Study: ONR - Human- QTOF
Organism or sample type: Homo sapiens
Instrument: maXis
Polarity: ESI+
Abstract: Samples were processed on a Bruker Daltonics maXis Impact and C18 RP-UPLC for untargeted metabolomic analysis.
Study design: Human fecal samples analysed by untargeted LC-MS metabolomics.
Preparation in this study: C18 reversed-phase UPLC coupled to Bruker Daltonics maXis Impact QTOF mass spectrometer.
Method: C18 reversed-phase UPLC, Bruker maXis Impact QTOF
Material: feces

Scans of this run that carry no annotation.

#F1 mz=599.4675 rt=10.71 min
strong (>30%): 412.3663 411.3626
medium (5-30%): 317.1720
weak (<5%): 597.4882 597.3445 596.3999 413.3668 319.1822 318.1775 284.8175 279.1222 237.1108 184.8882 177.0880 163.1494 123.0408 81.0722

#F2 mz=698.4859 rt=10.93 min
strong (>30%): 698.4881
medium (5-30%): 415.2954 414.3002 190.8988
weak (<5%): 695.4897 209.0806

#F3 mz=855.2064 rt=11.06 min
strong (>30%): 855.2095 355.0711
medium (5-30%): 430.0874 373.1005 372.1098 371.0979 360.0311 359.0238 358.0660 357.0683 356.0698 341.0166 301.0586 299.0621 285.0086 223.0649 190.9030 149.0438
weak (<5%): 852.9810 432.0847 431.0922 361.0350 300.0658 281.0473 225.0414 195.0949

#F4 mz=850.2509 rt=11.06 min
strong (>30%): 355.0688 299.0623
medium (5-30%): 445.1172 431.0864 430.0855 429.0866 373.0922 372.1047 371.1003 359.0299 357.0649 356.0734 341.0223 301.0572 286.0150 281.0492 266.9982 225.0442 223.0630 207.0332 149.0459 73.0471
weak (<5%): 504.0977 447.1118 360.0327 339.1777 323.1443 300.0615 297.0816 287.0013 285.0090 282.0538 239.0975

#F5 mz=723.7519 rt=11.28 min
strong (>30%): 723.7502
medium (5-30%): 721.4905 686.4451 685.4432 184.8877 123.0411
weak (<5%): 721.4334 663.4589 495.2672 295.1486 293.1400 283.1134 237.1096 181.0843 107.9693

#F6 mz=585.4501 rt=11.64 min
strong (>30%): 585.4503
medium (5-30%): 583.3500 582.3621 529.3819 325.1654 309.1310 295.1536 267.1251 253.0981 237.1088 235.1333 209.0821 183.0631 181.0844 179.0679 158.9636 153.0493 123.0442 115.9636 80.9494

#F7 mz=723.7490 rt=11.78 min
strong (>30%): 723.7484
medium (5-30%): 721.5056 686.4432 685.4381 675.4950
weak (<5%): 721.0816 720.9876 709.2449 676.5004 419.2592 351.1348 329.1543 321.1356 235.1297 216.9186 209.0764 184.8848 162.9951 158.9625 64.9775

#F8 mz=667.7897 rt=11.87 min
strong (>30%): 667.7866
medium (5-30%): 665.9663 665.5654 665.4074 465.2983 323.1438 311.2941 309.1348 295.1446 237.1082 197.0785 158.9612 123.0408

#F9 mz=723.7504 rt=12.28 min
strong (>30%): 723.7515 685.4364
medium (5-30%): 721.5024 686.4321
weak (<5%): 721.4007 720.8011 383.1625 323.1384 237.1030 217.1065 209.0771 181.0850

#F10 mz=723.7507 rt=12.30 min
strong (>30%): 723.7501
medium (5-30%): 721.5011 686.4459 685.4333 209.0777
weak (<5%): 721.4581 721.3728 721.0835 720.5641 592.5656 551.3355 421.2376 367.1735 351.1761 309.1338 307.1548 295.1484 294.9399 226.9491 158.9623 123.0422

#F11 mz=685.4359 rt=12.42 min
strong (>30%): 685.4349
medium (5-30%): 683.6345 683.4435 343.2332 265.1038 195.1002 179.0677 123.0423
weak (<5%): 683.5276 273.1085 253.1053 226.9456 209.0805 201.0488 181.0826 137.0564 107.9691

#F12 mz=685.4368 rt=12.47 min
strong (>30%): 685.4352
medium (5-30%): 683.4414 493.2414 353.1616 293.1382 209.0780 169.0456 129.9896 123.0420
weak (<5%): 683.3202 179.0991
